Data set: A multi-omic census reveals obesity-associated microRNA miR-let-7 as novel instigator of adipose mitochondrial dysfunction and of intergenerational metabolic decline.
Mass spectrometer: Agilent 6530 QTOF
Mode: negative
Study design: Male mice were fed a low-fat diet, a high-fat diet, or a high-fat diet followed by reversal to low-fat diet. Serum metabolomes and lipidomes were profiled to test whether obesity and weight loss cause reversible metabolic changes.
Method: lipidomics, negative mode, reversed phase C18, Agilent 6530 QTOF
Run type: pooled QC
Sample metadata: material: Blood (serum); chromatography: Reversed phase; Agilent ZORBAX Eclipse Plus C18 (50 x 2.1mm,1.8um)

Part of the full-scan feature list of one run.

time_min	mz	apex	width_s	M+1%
4.89	575.434	1.9e3	8	40
4.89	998.564	1.4e3	7	58
4.89	287.998	1.4e3	5	-
4.89	1036.567	1.4e3	7	62
4.90	1004.580	2.9e3	8	61
4.90	305.166	1.3e3	3	-
4.91	826.563	2.6e3	9	-
4.91	819.594	1.4e3	7	-
4.91	894.554	1.2e3	6	-
4.91	1080.564	1.1e3	7	-
4.92	426.369	1.4e3	24	-
4.92	1086.581	1.3e3	10	60
4.92	945.567	1.3e3	11	-
4.92	216.939	1.2e3	5	-
4.92	219.007	1.2e3	6	-
4.92	792.861	1.1e3	17	-
4.93	761.568	2.9e3	5	-
4.93	737.514	2.1e3	3	38
4.93	780.561	2.0e3	6	52
4.93	155.008	2.0e3	4	-
4.94	744.564	2.4e3	6	49
4.94	994.579	1.8e3	7	59
4.94	1052.583	1.4e3	4	-
4.94	401.146	1.2e3	3	-
4.94	641.517	1.2e3	5	44
4.95	224.029	2.9e3	14	-
4.95	1029.584	2.1e3	6	51
4.95	895.571	1.8e3	6	-
4.95	285.186	1.7e3	16	-
4.95	1022.569	1.2e3	7	84
4.96	388.034	1.8e3	7	-
4.96	1022.562	1.1e3	5	89
4.97	1110.582	1.6e3	7	56
4.98	1028.582	3.3e3	7	-
4.98	971.581	1.9e3	9	-
4.98	219.011	1.1e3	8	-
4.99	1052.577	1.6e3	9	53
4.99	202.038	1.2e3	9	-
4.99	365.038	1.1e3	9	-
4.99	284.272	1.5e3	9	-
4.99	702.547	1.2e3	7	-
4.99	918.560	1.2e3	7	-
4.99	157.088	1.2e3	35	-
4.99	888.891	1.2e3	2	-
4.99	233.032	1.1e3	6	-
4.99	267.239	1.1e3	8	-
5.00	171.101	2.0e3	4	-
5.00	403.009	1.1e3	11	-
5.01	113.075	2.7e3	31	-
5.01	203.036	1.3e3	4	-
5.01	778.560	1.2e3	5	-
5.02	570.512	2.6e3	7	43
5.02	421.159	1.2e3	4	-
5.03	577.449	2.0e3	9	51
5.03	352.217	2.0e3	25	-
5.03	165.043	1.2e3	3	-
5.04	852.574	2.3e3	10	57
5.04	439.382	2.0e3	18	-
5.04	288.020	1.5e3	4	-
5.04	410.318	1.2e3	16	-
5.04	538.486	1.2e3	10	-
5.04	1138.567	1.4e3	4	-
5.05	1062.583	2.7e3	3	64
5.05	340.128	1.9e3	12	-
5.05	314.083	1.3e3	4	-
5.06	409.314	3.3e3	24	-
5.06	726.939	1.2e3	3	-
5.07	761.593	2.3e3	6	-
5.07	688.495	1.9e3	6	47
5.07	1056.566	1.8e3	4	70
5.07	568.496	1.6e3	7	55
5.07	203.032	1.5e3	9	-
5.07	297.089	1.4e3	6	-
5.07	311.174	1.2e3	20	-
5.08	172.035	2.3e3	21	-
5.08	217.126	2.0e3	11	-
5.08	736.495	1.9e3	5	50
5.08	171.136	1.7e3	3	-
5.08	718.484	1.6e3	5	50
5.08	804.563	1.5e3	2	-
5.08	219.009	1.4e3	34	-
5.08	694.487	1.3e3	6	56
5.08	421.330	1.1e3	5	-
5.09	212.100	1.4e3	6	-
5.09	760.494	3.0e3	6	50
5.09	155.006	2.9e3	3	-
5.09	1656.132	2.2e3	5	90
5.09	292.034	1.8e3	11	-
5.09	221.011	1.2e3	5	-
5.10	832.575	1.5e3	6	59
5.10	830.578	1.2e3	13	79
5.11	788.528	1.3e3	2	-
5.11	830.569	1.2e3	6	83
5.12	239.097	1.5e3	2	-
5.12	156.033	1.3e3	13	-
5.12	1480.885	1.3e3	8	81
5.12	232.979	1.1e3	5	-
5.12	720.499	1.1e3	5	62
5.13	810.511	3.2e3	6	65
5.13	309.181	2.0e3	7	-
